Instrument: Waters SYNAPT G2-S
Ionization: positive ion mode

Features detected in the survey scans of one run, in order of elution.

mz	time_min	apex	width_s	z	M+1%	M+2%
139.959	6.79	1.5e2	8	-	-	-
438.250	6.79	1.2e2	7	-	-	-
157.078	6.81	3.9e2	16	-	-	-
112.949	6.81	3.1e2	19	-	-	-
281.100	6.81	1.6e2	7	-	-	-
208.940	6.81	1.4e2	8	-	-	-
429.243	6.81	1.1e2	20	-	-	-
115.000	6.81	9.9e1	9	-	-	-
88.974	6.81	7.1e1	10	-	-	-
194.112	6.82	4.2e2	16	-	-	-
102.006	6.82	3.8e2	14	-	-	-
137.959	6.82	2.7e2	4	-	-	-
245.134	6.82	2.7e2	6	-	-	-
251.122	6.82	1.9e2	11	-	-	-
317.049	6.82	1.4e2	6	-	-	-
152.973	6.84	1.5e2	15	-	-	-
156.073	6.84	1.2e2	10	-	-	-
95.966	6.84	8.2e1	11	-	-	-
201.882	6.85	1.6e2	17	-	-	-
138.957	6.85	1.5e2	25	-	-	-
218.114	6.85	1.5e2	6	-	-	-
301.073	6.87	3.8e2	7	-	-	-
268.911	6.87	3.3e2	12	-	-	-
170.091	6.87	2.8e2	6	-	-	-
101.943	6.87	1.1e2	9	-	-	-
105.945	6.87	6.5e1	6	-	-	-
413.270	6.88	2.4e2	4	-	-	-
171.095	6.88	1.7e2	4	-	-	-
177.121	6.88	1.6e2	22	-	-	-
149.017	6.89	3.2e2	4	-	-	-
273.128	6.89	1.9e2	12	-	-	-
181.980	6.89	1.7e2	13	-	-	-
236.934	6.89	1.5e2	12	-	-	-
192.935	6.89	1.4e2	7	-	-	-
135.985	6.90	1.2e2	15	-	-	-
124.948	6.90	1.2e2	13	-	-	-
175.107	6.90	1.1e2	15	-	-	-
183.091	6.90	1.1e2	12	-	-	-
231.097	6.91	1.5e2	8	-	-	-
174.143	6.91	1.4e2	12	-	-	-
157.998	6.91	1.2e2	4	-	-	-
229.140	6.92	1.5e2	9	-	-	-
236.936	6.93	1.7e2	6	-	-	-
172.106	6.93	1.5e2	16	-	-	-
261.126	6.93	1.5e2	9	-	-	-
92.959	6.93	1.3e2	24	-	-	-
284.293	6.93	1.3e2	5	-	-	-
245.133	6.94	3.7e2	8	-	-	-
413.274	6.94	2.5e2	6	-	-	-
140.990	6.94	1.2e2	11	-	-	-
187.122	6.97	1.3e2	19	-	-	-
349.186	6.97	7.8e1	12	-	-	-
214.915	6.98	4.0e2	7	-	-	-
98.963	6.98	1.4e2	8	-	-	-
101.933	6.98	1.4e2	4	-	-	-
268.908	6.99	2.5e2	9	-	-	-
150.122	6.99	2.3e2	5	-	-	-
131.944	6.99	1.4e2	10	-	-	-
173.044	6.99	1.2e2	9	-	-	-
154.977	6.99	1.0e2	6	-	-	-
214.138	7.00	2.9e2	9	-	-	-
116.969	7.00	2.9e2	2	-	-	-
138.983	7.00	2.6e2	15	-	-	-
97.954	7.00	1.8e2	9	-	-	-
135.075	7.00	1.4e2	6	-	-	-
383.261	7.00	1.2e2	5	-	-	-
143.954	7.00	7.8e1	9	-	-	-
195.908	7.01	4.3e2	6	-	-	-
171.095	7.01	1.2e2	6	-	-	-
284.235	7.01	1.8e2	17	-	-	-
99.962	7.01	1.7e2	10	-	-	-
144.977	7.01	1.4e2	17	-	-	-
111.084	7.01	1.2e2	21	-	-	-
392.825	7.01	7.7e1	5	-	-	-
334.221	7.02	3.5e2	3	-	-	-
214.912	7.02	2.5e2	3	-	-	-
258.887	7.02	1.3e2	3	-	-	-
273.164	7.02	1.1e2	7	-	-	-
432.294	7.02	1.0e2	6	-	-	-
192.944	7.03	3.4e2	6	-	-	-
148.033	7.03	1.8e2	6	-	-	-
413.267	7.03	1.2e2	7	-	-	-
110.002	7.03	1.2e2	3	-	-	-
183.106	7.05	2.6e2	7	-	-	-
158.956	7.05	1.7e2	56	-	-	-
179.059	7.05	1.6e2	6	-	-	-
163.070	7.05	1.4e2	5	-	-	-
123.074	7.05	1.2e2	4	-	-	-
192.134	7.05	8.3e1	4	-	-	-
97.985	7.05	1.3e2	12	-	-	-
177.122	7.05	1.3e2	5	-	-	-
197.123	7.06	2.4e2	15	-	-	-
429.249	7.06	1.7e2	3	-	-	-
138.965	7.06	1.4e2	14	-	-	-
453.217	7.06	6.8e1	4	-	-	-
172.128	7.07	2.1e2	6	-	-	-
279.863	7.07	1.8e2	9	-	-	-
250.955	7.07	1.0e2	4	-	-	-
137.958	7.08	3.1e2	3	-	-	-
167.912	7.08	2.0e2	7	-	-	-
139.958	7.08	1.4e2	6	-	-	-
229.102	7.08	1.4e2	7	-	-	-
312.328	7.10	1.6e2	15	-	-	-
225.108	7.10	1.0e2	6	-	-	-
277.097	7.10	1.8e2	11	-	-	-
133.058	7.10	1.7e2	5	-	-	-
130.002	7.10	1.0e2	9	-	-	-
541.275	7.12	3.4e2	4	-	-	-
191.937	7.12	2.6e2	5	-	-	-
144.074	7.12	1.7e2	12	-	-	-
239.088	7.12	1.6e2	9	-	-	-
89.932	7.13	3.5e2	5	-	-	-
149.016	7.13	2.9e2	5	-	-	-
140.992	7.13	1.6e2	13	-	-	-
222.956	7.13	1.4e2	32	-	-	-
259.149	7.14	3.9e2	12	-	-	-
271.115	7.14	2.5e2	5	-	-	-
236.936	7.14	1.9e2	9	-	-	-
218.924	7.14	1.8e2	4	-	-	-
124.080	7.14	1.6e2	10	-	-	-
135.074	7.14	1.3e2	8	-	-	-
172.107	7.15	1.6e2	23	-	-	-
95.966	7.15	1.1e2	12	-	-	-
252.025	7.15	9.1e1	6	-	-	-
157.996	7.19	2.1e2	7	-	-	-
231.117	7.19	1.7e2	17	-	-	-
184.879	7.19	1.6e2	7	-	-	-
181.104	7.20	1.8e2	9	-	-	-
170.111	7.20	8.3e1	9	-	-	-
219.053	7.21	3.1e2	12	-	-	-
236.164	7.21	2.9e2	4	-	-	-
281.102	7.21	1.7e2	9	-	-	-
199.177	7.21	1.0e2	7	-	-	-
547.346	7.23	4.3e2	5	-	-	-
168.950	7.23	9.2e1	5	-	-	-
318.229	7.24	1.8e2	4	-	-	-
284.236	7.24	1.7e2	14	-	-	-
592.405	7.26	2.0e2	3	-	-	-
131.943	7.26	1.5e2	5	-	-	-
116.970	7.27	2.5e2	5	-	-	-
170.973	7.27	2.2e2	15	-	-	-
227.120	7.27	1.2e2	9	-	-	-
177.943	7.27	9.8e1	4	-	-	-
281.096	7.27	9.8e1	10	-	-	-
172.126	7.28	1.9e2	13	-	-	-
268.911	7.30	2.4e2	7	-	-	-
135.986	7.31	1.4e2	13	-	-	-
136.069	7.31	1.0e2	9	-	-	-
94.959	7.32	3.8e2	14	-	-	-
124.081	7.32	2.0e2	6	-	-	-
166.953	7.32	1.8e2	17	-	-	-
130.001	7.32	1.4e2	12	-	-	-
177.121	7.32	1.3e2	10	-	-	-
613.360	7.34	3.7e2	5	-	-	-
183.108	7.34	3.6e2	17	-	-	-
216.124	7.34	2.2e2	10	-	-	-
303.179	7.34	1.5e2	10	-	-	-
171.144	7.35	3.6e2	12	-	-	-
199.144	7.35	2.1e2	17	-	-	-
158.091	7.35	2.1e2	42	-	-	-
109.963	7.35	1.5e2	13	-	-	-
279.864	7.35	1.4e2	10	-	-	-
122.956	7.35	1.4e2	6	-	-	-
481.271	7.35	9.9e1	6	-	-	-
105.063	7.35	8.5e1	8	-	-	-
187.121	7.35	7.0e1	6	-	-	-
312.327	7.39	2.4e2	5	-	-	-
214.136	7.39	2.0e2	15	-	-	-
105.026	7.39	1.8e2	15	-	-	-
251.123	7.39	1.8e2	11	-	-	-
118.058	7.39	1.8e2	10	-	-	-
944.374	7.40	2.2e2	12	-	-	-
429.247	7.42	2.3e2	7	-	-	-
99.961	7.42	2.1e2	10	-	-	-
289.161	7.43	4.1e2	8	-	-	-
170.091	7.43	1.6e2	7	-	-	-
92.959	7.43	1.5e2	12	-	-	-
150.121	7.43	1.3e2	6	-	-	-
174.144	7.45	2.7e2	21	-	-	-
201.883	7.45	2.2e2	27	-	-	-
184.107	7.45	2.0e2	10	-	-	-
255.118	7.45	1.8e2	6	-	-	-
261.129	7.46	2.5e2	6	-	-	-
237.144	7.46	1.6e2	4	-	-	-
229.101	7.46	1.6e2	6	-	-	-
174.009	7.46	1.5e2	6	-	-	-
218.925	7.46	1.4e2	13	-	-	-
124.950	7.47	1.6e2	13	-	-	-
331.141	7.47	1.6e2	6	-	-	-
173.044	7.48	1.6e2	17	-	-	-
293.108	7.48	1.1e2	8	-	-	-
340.210	7.50	2.8e2	4	-	-	-
181.928	7.50	2.7e2	5	-	-	-
140.063	7.50	2.4e2	21	-	-	-
179.059	7.50	2.2e2	27	-	-	-
285.131	7.50	2.1e2	37	-	-	-
146.973	7.50	1.1e2	18	-	-	-
325.164	7.51	2.6e2	8	-	-	-
696.460	7.51	2.2e2	6	-	-	-
158.185	7.53	2.8e2	7	-	-	-
225.105	7.53	2.1e2	4	-	-	-
181.104	7.53	1.9e2	18	-	-	-
281.051	7.53	1.8e2	7	-	-	-
243.118	7.53	1.5e2	5	-	-	-
366.144	7.53	1.4e2	7	-	-	-
145.029	7.53	1.0e2	7	-	-	-
192.946	7.54	3.8e2	9	-	-	-
127.972	7.54	1.7e2	10	-	-	-
944.388	7.54	1.3e2	9	-	-	-
170.091	7.56	2.0e2	9	-	-	-
163.034	7.56	1.8e2	43	-	-	-
135.986	7.56	1.6e2	8	-	-	-
233.076	7.56	1.6e2	26	-	-	-
133.079	7.56	1.5e2	10	-	-	-
101.943	7.56	1.3e2	6	-	-	-
161.090	7.61	1.7e2	28	-	-	-
192.942	7.63	3.1e2	11	-	-	-
181.080	7.63	1.1e2	10	-	-	-
117.084	7.64	3.5e2	13	-	-	-
268.909	7.64	2.4e2	13	-	-	-
173.043	7.64	1.7e2	18	-	-	-
284.293	7.64	1.6e2	13	-	-	-
114.960	7.67	1.1e2	14	-	-	-
257.192	7.69	2.7e2	7	-	-	-
252.024	7.69	2.1e2	12	-	-	-
179.101	7.69	1.6e2	27	-	-	-
207.093	7.69	1.5e2	18	-	-	-
199.092	7.72	4.1e2	16	-	-	-
199.089	7.72	3.0e2	23	-	-	-
115.958	7.72	2.0e2	35	-	-	-
87.997	7.72	2.0e2	17	-	-	-
171.094	7.72	1.6e2	42	-	-	-
158.184	7.76	3.0e2	18	-	-	-
192.945	7.76	2.8e2	12	-	-	-
133.059	7.76	2.4e2	18	-	-	-
151.916	7.76	2.1e2	33	-	-	-
192.142	7.76	1.9e2	28	-	-	-
154.977	7.81	1.6e2	15	-	-	-
91.047	7.81	1.1e2	19	-	-	-
192.152	7.84	3.4e2	10	-	-	-
117.927	7.84	2.7e2	21	-	-	-
201.882	7.84	2.4e2	14	-	-	-
236.936	7.84	2.1e2	24	-	-	-
227.123	7.84	1.8e2	36	-	-	-
317.193	7.84	1.8e2	18	-	-	-
222.955	7.84	9.2e1	16	-	-	-
138.040	7.88	1.9e2	16	-	-	-
135.984	7.88	1.9e2	24	-	-	-
199.144	7.91	2.4e2	27	-	-	-
307.863	7.94	1.4e2	11	-	-	-
195.906	7.96	3.9e2	23	-	-	-
274.169	7.96	3.5e2	7	-	-	-
219.135	7.96	2.3e2	7	-	-	-
277.139	7.96	1.7e2	4	-	-	-
217.953	7.96	1.3e2	12	-	-	-
127.973	7.96	1.1e2	23	-	-	-
139.000	7.97	3.6e2	8	-	-	-
198.029	7.97	3.4e2	5	-	-	-
125.089	7.97	3.1e2	5	-	-	-
135.075	7.97	1.7e2	17	-	-	-
174.122	7.97	1.3e2	20	-	-	-
107.079	7.99	2.4e2	5	-	-	-
124.949	7.99	2.1e2	14	-	-	-
177.106	7.99	1.2e2	12	-	-	-
118.058	8.03	2.9e2	12	-	-	-
309.938	8.03	1.3e2	8	-	-	-
138.983	8.05	3.2e2	8	-	-	-
140.990	8.05	1.9e2	18	-	-	-
187.120	8.05	1.7e2	10	-	-	-
112.949	8.07	4.1e2	34	-	-	-
230.887	8.07	2.5e2	11	-	-	-
179.058	8.07	2.2e2	20	-	-	-
261.129	8.07	1.7e2	13	-	-	-
199.092	8.07	1.6e2	12	-	-	-
269.134	8.09	2.4e2	21	-	-	-
161.090	8.09	2.4e2	8	-	-	-
197.124	8.09	2.4e2	55	-	-	-
383.263	8.09	1.8e2	9	-	-	-
302.077	8.09	1.5e2	23	-	-	-
101.934	8.09	1.1e2	8	-	-	-
271.115	8.11	3.2e2	10	-	-	-
114.964	8.11	2.6e2	4	-	-	-
325.191	8.11	2.2e2	8	-	-	-
429.247	8.11	2.0e2	27	-	-	-
293.108	8.11	1.0e2	10	-	-	-
237.166	8.14	2.7e2	34	-	-	-
138.965	8.14	1.5e2	29	-	-	-
138.037	8.16	4.2e2	13	-	-	-
151.054	8.16	2.7e2	10	-	-	-
170.090	8.16	2.7e2	29	-	-	-
178.065	8.16	2.6e2	20	-	-	-
99.962	8.16	2.0e2	28	-	-	-
258.144	8.16	1.9e2	13	-	-	-
161.073	8.16	1.2e2	7	-	-	-
102.006	8.18	3.9e2	13	-	-	-
140.062	8.18	2.4e2	24	-	-	-
284.236	8.18	2.2e2	25	-	-	-
124.958	8.18	1.9e2	11	-	-	-
99.506	8.18	1.9e2	21	-	-	-
145.030	8.18	1.9e2	15	-	-	-
160.986	8.18	1.2e2	10	-	-	-
149.090	8.18	1.1e2	16	-	-	-
157.998	8.19	2.3e2	22	-	-	-
181.928	8.24	2.7e2	43	-	-	-
236.934	8.24	1.8e2	9	-	-	-
231.116	8.24	1.5e2	9	-	-	-
208.936	8.24	1.4e2	12	-	-	-
156.885	8.24	1.0e2	15	-	-	-
200.140	8.26	4.2e2	31	-	-	-
158.090	8.26	2.7e2	16	-	-	-
279.157	8.26	2.5e2	8	-	-	-
271.093	8.26	2.2e2	8	-	-	-
462.277	8.26	1.8e2	7	-	-	-
118.020	8.28	4.0e2	15	-	-	-
114.085	8.28	2.4e2	21	-	-	-
317.050	8.28	2.3e2	8	-	-	-
131.944	8.28	2.3e2	24	-	-	-
119.078	8.28	2.2e2	9	-	-	-
347.177	8.28	1.9e2	11	-	-	-
193.117	8.28	1.2e2	16	-	-	-
219.052	8.30	4.1e2	10	-	-	-
180.075	8.30	3.2e2	5	-	-	-
345.191	8.30	2.7e2	11	-	-	-
138.040	8.30	2.6e2	11	-	-	-
258.885	8.30	1.6e2	24	-	-	-
169.042	8.30	1.6e2	6	-	-	-
98.977	8.30	1.2e2	8	-	-	-
268.910	8.32	2.7e2	33	-	-	-
172.128	8.32	2.3e2	58	-	-	-
207.096	8.32	1.5e2	23	-	-	-
92.959	8.32	1.4e2	20	-	-	-
163.034	8.32	1.4e2	11	-	-	-
269.138	8.32	1.2e2	10	-	-	-
168.993	8.32	1.2e2	9	-	-	-
269.098	8.33	3.4e2	6	-	-	-
142.961	8.33	2.2e2	11	-	-	-
269.057	8.33	1.5e2	15	-	-	-
117.928	8.33	1.4e2	9	-	-	-
89.932	8.35	3.1e2	58	-	-	-
124.949	8.35	2.3e2	35	-	-	-
253.026	8.35	1.3e2	12	-	-	-
192.141	8.36	1.3e2	12	-	-	-
161.053	8.38	2.3e2	11	-	-	-
251.122	8.38	2.2e2	21	-	-	-
89.063	8.38	1.7e2	13	-	-	-
284.294	8.38	1.6e2	13	-	-	-
291.113	8.38	1.1e2	12	-	-	-
118.059	8.41	3.6e2	12	-	-	-
144.976	8.41	2.5e2	23	-	-	-
124.957	8.41	2.3e2	12	-	-	-
77.031	8.41	1.9e2	12	-	-	-
158.955	8.41	1.4e2	10	-	-	-
261.130	8.46	1.5e2	25	-	-	-
216.125	8.46	1.4e2	15	-	-	-
191.937	8.48	3.4e2	10	-	-	-
97.954	8.48	2.7e2	13	-	-	-
151.106	8.48	1.7e2	12	-	-	-
111.038	8.48	1.0e2	12	-	-	-
211.091	8.48	8.3e1	11	-	-	-
163.069	8.50	3.9e2	13	-	-	-
217.076	8.50	1.9e2	8	-	-	-
243.155	8.50	1.9e2	11	-	-	-
312.326	8.52	3.0e2	18	-	-	-
172.971	8.52	2.9e2	56	-	-	-
121.058	8.52	2.2e2	6	-	-	-
239.122	8.52	1.8e2	11	-	-	-
131.944	8.52	1.6e2	10	-	-	-
200.141	8.54	4.4e2	25	-	-	-
230.143	8.54	1.8e2	11	-	-	-
247.094	8.54	1.8e2	17	-	-	-
194.113	8.56	3.5e2	24	-	-	-
255.116	8.56	2.2e2	10	-	-	-
182.185	8.56	1.7e2	24	-	-	-
118.080	8.56	1.6e2	29	-	-	-
232.888	8.56	1.4e2	7	-	-	-
192.944	8.58	3.3e2	22	-	-	-
209.924	8.59	2.5e2	10	-	-	-
287.182	8.59	2.5e2	15	-	-	-
167.910	8.59	1.7e2	15	-	-	-
293.108	8.59	1.4e2	27	-	-	-
121.094	8.59	1.0e2	18	-	-	-
156.036	8.62	3.6e2	10	-	-	-
105.062	8.62	1.2e2	16	-	-	-
155.064	8.67	2.1e2	33	-	-	-
138.985	8.67	1.6e2	8	-	-	-
247.891	8.67	1.4e2	16	-	-	-
279.862	8.67	1.3e2	12	-	-	-
413.271	8.69	3.9e2	20	-	-	-
118.024	8.69	3.8e2	26	-	-	-
170.091	8.69	2.3e2	15	-	-	-
135.985	8.69	1.8e2	24	-	-	-
161.054	8.69	1.5e2	13	-	-	-
296.016	8.71	2.3e2	19	-	-	-
109.962	8.71	1.3e2	20	-	-	-
281.052	8.73	3.1e2	26	-	-	-
312.327	8.73	2.3e2	19	-	-	-
206.185	8.73	2.0e2	21	-	-	-
331.208	8.73	1.5e2	10	-	-	-
215.034	8.73	9.6e1	10	-	-	-
281.048	8.75	3.6e2	13	-	-	-
